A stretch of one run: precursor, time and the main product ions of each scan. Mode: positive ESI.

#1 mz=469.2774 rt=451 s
119.085 (6318)
207.071 (313)
211.150 (1606)
228.155 (2663)
233.149 (1150)
249.185 (3955)
309.163 (2671)
323.186 (1199)
329.144 (4389)
353.193 (3698)
391.252 (655)
399.254 (2722)
409.255 (9999)
409.679 (753)
410.758 (2654)
469.278 (2469)

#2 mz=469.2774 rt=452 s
94.039 (4013)
95.083 (1715)
109.101 (4475)
121.036 (7304)
121.100 (9550)
133.099 (7104)
159.116 (1321)
171.115 (8915)
173.134 (5663)
187.110 (2395)
203.107 (8944)
203.173 (554)
227.107 (2018)
265.147 (8949)
265.181 (618)
269.138 (5659)
279.155 (3701)
297.183 (9999)
327.232 (8139)
356.365 (2976)
366.225 (604)
368.070 (3073)
391.246 (6777)
409.083 (5917)
409.258 (7094)
469.278 (3576)

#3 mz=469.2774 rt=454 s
83.086 (8739)
107.084 (7968)
123.118 (3564)
174.969 (4226)
187.149 (4453)
215.097 (9999)
243.782 (487)
266.064 (586)
269.133 (4379)
332.212 (1753)
337.289 (1832)
352.005 (3967)
377.318 (4707)
409.255 (7778)
469.275 (2942)

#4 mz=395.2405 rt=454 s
133.006 (3955)
159.079 (9999)
159.105 (1525)
173.078 (1366)
181.089 (8202)
247.099 (2990)
355.231 (7880)

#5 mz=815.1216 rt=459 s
144.011 (426)
314.184 (4741)
373.090 (9999)
373.175 (227)
427.044 (6088)
457.065 (1312)
458.257 (2459)
565.094 (1686)
689.380 (474)

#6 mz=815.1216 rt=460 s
199.149 (4194)
349.145 (6687)
376.079 (1815)
439.250 (5545)
443.035 (3254)
458.070 (1609)
458.211 (2132)
489.294 (8235)
641.435 (9999)
645.232 (5999)
676.239 (7294)

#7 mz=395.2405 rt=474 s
69.032 (4846)
83.010 (9999)
83.036 (500)
83.050 (419)
147.048 (3838)
149.131 (7216)
185.065 (7958)
198.854 (2563)
203.002 (7475)
244.105 (2900)
311.110 (3640)
349.145 (5214)
355.230 (5537)

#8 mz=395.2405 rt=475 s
76.962 (2729)
79.026 (1384)
105.069 (9999)
123.080 (5624)
145.063 (7070)
154.048 (373)
173.061 (4465)
193.081 (6611)
193.116 (430)
223.096 (1636)
225.019 (1804)

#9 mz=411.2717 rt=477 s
131.089 (9115)
159.077 (6708)
163.871 (1059)
179.016 (8871)
255.107 (6718)
333.175 (4633)
411.273 (9999)

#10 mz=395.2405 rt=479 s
79.021 (4890)
95.016 (5829)
109.102 (8036)
150.091 (9999)
158.916 (2223)
169.894 (1592)
215.950 (7426)
243.110 (3523)
276.050 (1489)

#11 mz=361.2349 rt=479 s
50.009 (372)
55.053 (3296)
67.053 (2800)
80.886 (125)
93.070 (4772)
93.098 (175)
97.064 (3000)
101.055 (1133)
194.865 (450)
200.171 (449)
207.132 (1095)
361.233 (9999)

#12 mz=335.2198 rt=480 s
57.032 (9872)
84.959 (9999)
84.994 (280)
91.052 (5346)
129.068 (2715)
133.100 (5571)
135.102 (534)
165.092 (1992)
193.096 (645)
213.974 (1302)
259.736 (751)
267.255 (1528)
268.761 (1136)

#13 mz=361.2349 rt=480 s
125.064 (1122)
143.084 (487)
158.830 (591)
215.085 (1597)
258.132 (120)
343.227 (1093)
361.234 (9999)

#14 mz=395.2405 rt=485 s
85.029 (4770)
114.089 (2489)
135.098 (1638)
145.031 (8422)
159.098 (9999)
164.150 (5576)
179.092 (7978)
217.106 (2934)
320.247 (669)

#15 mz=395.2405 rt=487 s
109.097 (7524)
120.995 (3481)
139.110 (3552)
211.064 (9999)
211.114 (221)
377.192 (3249)

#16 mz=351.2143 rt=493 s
57.071 (1510)
61.010 (6747)
81.068 (7768)
112.898 (6279)
133.104 (370)
147.044 (9989)
201.164 (4687)
253.087 (9999)
266.098 (3442)
319.147 (2207)
340.237 (1014)

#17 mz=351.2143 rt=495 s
95.087 (3012)
103.053 (3711)
107.084 (4555)
131.085 (9999)
152.843 (712)
167.062 (6293)
174.980 (3913)
189.068 (5942)
206.128 (5117)
226.118 (4838)

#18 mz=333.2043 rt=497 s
95.082 (1054)
97.065 (5966)
100.992 (9999)
101.019 (550)
113.963 (1417)
116.969 (6825)
165.074 (2386)
193.053 (9857)
194.081 (2910)
203.037 (4116)
203.064 (472)
259.081 (9262)
259.153 (340)
333.202 (2406)

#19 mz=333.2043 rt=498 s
71.049 (4594)
79.021 (4599)
81.068 (4519)
113.963 (748)
145.064 (5341)
159.057 (2162)
161.096 (9999)
161.125 (474)
183.115 (914)
193.124 (506)

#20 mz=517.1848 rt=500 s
67.960 (889)
132.103 (8803)
135.053 (1080)
238.993 (2710)
265.053 (4372)
287.095 (1187)
459.269 (6635)
483.313 (9999)
483.412 (233)

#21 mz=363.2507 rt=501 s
77.037 (1041)
78.940 (93)
82.039 (127)
119.084 (651)
145.100 (470)
201.130 (778)
209.136 (760)
210.061 (200)
215.139 (447)
296.029 (1438)
363.250 (9999)

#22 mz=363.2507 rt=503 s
68.057 (4709)
82.074 (5292)
115.049 (613)
223.110 (3391)
353.212 (9110)
363.252 (9999)

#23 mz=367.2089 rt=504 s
57.069 (9999)
83.048 (7919)
83.074 (465)
95.083 (8529)
96.994 (5829)
324.023 (940)

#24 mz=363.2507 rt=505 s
74.033 (2203)
79.053 (5639)
83.049 (5878)
94.074 (4777)
107.084 (7416)
107.127 (226)
125.099 (4231)
137.095 (8837)
211.114 (4189)
343.143 (3733)
363.250 (9999)

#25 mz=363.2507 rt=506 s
57.034 (1411)
103.997 (743)
110.103 (1752)
120.086 (1529)
120.108 (123)
144.093 (346)
147.081 (2088)
185.093 (2856)
185.135 (146)
340.401 (660)
353.079 (337)
363.249 (9999)

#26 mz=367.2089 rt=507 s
95.085 (2812)
107.084 (7763)
124.994 (3542)
143.083 (2239)
179.076 (9999)
317.722 (1046)

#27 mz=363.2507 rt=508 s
69.070 (1903)
131.084 (1717)
203.001 (4399)
243.074 (3886)
289.050 (4431)
363.252 (9999)

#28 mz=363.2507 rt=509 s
69.070 (2639)
130.076 (1394)
142.079 (1231)
289.983 (492)
316.125 (157)
345.249 (176)
363.248 (9999)

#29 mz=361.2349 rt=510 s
71.085 (1190)
93.072 (2181)
137.094 (1737)
158.925 (972)
207.107 (1714)
219.238 (135)
361.234 (9999)

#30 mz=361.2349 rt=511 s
57.069 (3750)
79.023 (3327)
81.070 (3215)
133.873 (948)
187.059 (5117)
337.113 (2702)
361.236 (9999)

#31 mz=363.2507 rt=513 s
85.101 (3142)
161.059 (3010)
193.084 (2043)
221.094 (2219)
290.853 (525)
345.237 (2375)
345.281 (590)
363.250 (9999)

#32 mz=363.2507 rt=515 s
55.891 (2842)
107.050 (3884)
111.026 (9848)
115.038 (5102)
125.057 (5141)
131.084 (1094)
133.100 (5844)
133.123 (344)
144.032 (1722)
145.063 (2029)
145.100 (2842)
173.096 (6259)
175.073 (9999)
175.131 (237)
189.109 (2261)
235.110 (384)
245.226 (1745)
276.114 (2370)
363.254 (7533)

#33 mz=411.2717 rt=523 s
182.054 (5493)
201.080 (479)
201.913 (2932)
214.127 (7729)
230.109 (3862)
263.065 (9999)
283.151 (3960)
337.207 (8134)
352.162 (6323)

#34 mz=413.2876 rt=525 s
69.069 (4760)
85.065 (2069)
109.088 (5595)
161.095 (2517)
321.223 (3122)
363.256 (1711)
413.283 (9999)

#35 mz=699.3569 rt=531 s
71.050 (1388)
71.087 (67)
159.118 (582)
161.096 (295)
178.098 (283)
220.103 (348)
283.176 (253)
311.112 (235)
352.259 (459)
370.242 (134)
387.152 (671)
399.172 (670)
424.117 (417)
436.266 (398)
463.213 (695)
488.187 (1328)
537.302 (1693)
586.254 (364)
690.016 (558)
699.357 (9999)

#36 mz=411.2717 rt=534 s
122.988 (8085)
181.047 (7758)
255.119 (9999)
279.106 (2507)
313.178 (1529)
315.189 (1665)
411.270 (3481)

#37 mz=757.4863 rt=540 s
175.072 (426)
187.146 (1077)
187.177 (88)
219.069 (227)
252.043 (99)
353.211 (109)
365.175 (55)
449.689 (246)
513.326 (394)
526.242 (1415)
533.766 (87)
541.257 (415)
615.833 (69)
630.420 (175)
650.997 (71)
697.352 (682)
757.490 (9999)

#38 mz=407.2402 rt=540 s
79.053 (7397)
121.102 (9413)
121.125 (751)
146.997 (2013)
169.045 (9999)
170.171 (2002)
281.134 (1354)

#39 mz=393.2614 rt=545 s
75.268 (1623)
95.085 (4460)
123.084 (9999)
140.503 (2573)
188.949 (3266)

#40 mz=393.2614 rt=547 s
132.088 (9999)
132.120 (430)
132.136 (471)
243.105 (8295)
375.257 (1220)

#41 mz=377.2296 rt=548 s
71.087 (2785)
93.071 (9999)
105.070 (9657)
158.888 (268)
189.030 (8817)
191.074 (5209)
233.085 (4646)
294.822 (566)

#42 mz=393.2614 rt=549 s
97.065 (3630)
147.085 (2292)
195.069 (6362)
195.182 (4492)
203.020 (7895)
212.024 (2529)
240.050 (1318)
240.157 (1056)
311.088 (9999)
323.748 (1339)

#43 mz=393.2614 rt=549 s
148.119 (9340)
191.088 (1507)
205.016 (9999)
226.151 (699)

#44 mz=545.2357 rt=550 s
149.002 (6889)
177.125 (4628)
255.065 (4902)
301.104 (5732)
317.143 (6201)
318.145 (2846)
339.121 (3015)
343.381 (1235)
357.134 (2927)
358.783 (627)
363.143 (2622)
384.980 (705)
402.813 (1211)
409.253 (4094)
527.223 (9999)
527.333 (5927)
529.067 (1792)
545.233 (6689)

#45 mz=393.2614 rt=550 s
111.081 (4389)
133.066 (7035)
223.100 (9999)
223.140 (746)
233.292 (767)
311.205 (3525)
383.883 (343)

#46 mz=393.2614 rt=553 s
85.102 (7699)
93.069 (7836)
105.067 (9999)
177.057 (352)
220.109 (2456)
277.109 (4548)
313.350 (3549)

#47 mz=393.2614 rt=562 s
106.065 (4118)
118.071 (8393)
145.099 (9999)
183.222 (1041)
190.159 (3676)
333.203 (3225)

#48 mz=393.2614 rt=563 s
239.178 (9999)
267.781 (445)
375.305 (9857)
375.345 (953)

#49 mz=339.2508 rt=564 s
55.053 (4187)
57.070 (9999)
67.055 (5034)
71.084 (3513)
124.023 (3398)
187.130 (7494)
278.197 (1572)

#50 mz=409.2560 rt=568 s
57.071 (3303)
69.069 (3808)
76.042 (915)
81.067 (2300)
83.085 (3791)
93.068 (3134)
96.019 (2423)
97.026 (5517)
113.021 (5981)
130.051 (3488)
130.100 (258)
153.054 (2844)
169.047 (9999)
170.134 (256)
179.090 (305)
183.062 (296)
211.112 (1450)
225.110 (5761)
239.126 (3376)
280.714 (1014)
292.715 (247)

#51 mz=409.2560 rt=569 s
96.017 (7924)
97.029 (4780)
113.022 (4614)
139.037 (4819)
156.045 (2046)
169.046 (8637)
171.221 (687)
183.062 (5649)
203.177 (6025)
225.108 (3527)
226.114 (2510)
239.124 (4477)
261.081 (3369)
274.911 (9999)
280.166 (648)
321.170 (6586)

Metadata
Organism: Austrobuxus carunculatus
Preparation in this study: Fruit extracted with ethyl acetate; Agilent 6540 Q-TOF LC-MS/MS, DDA, positive ionisation.
Material: fruit
Method: Agilent 6540 Q-TOF, DDA, positive mode
Extract: ethyl acetate
Data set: Austrobuxus carunculatus submission
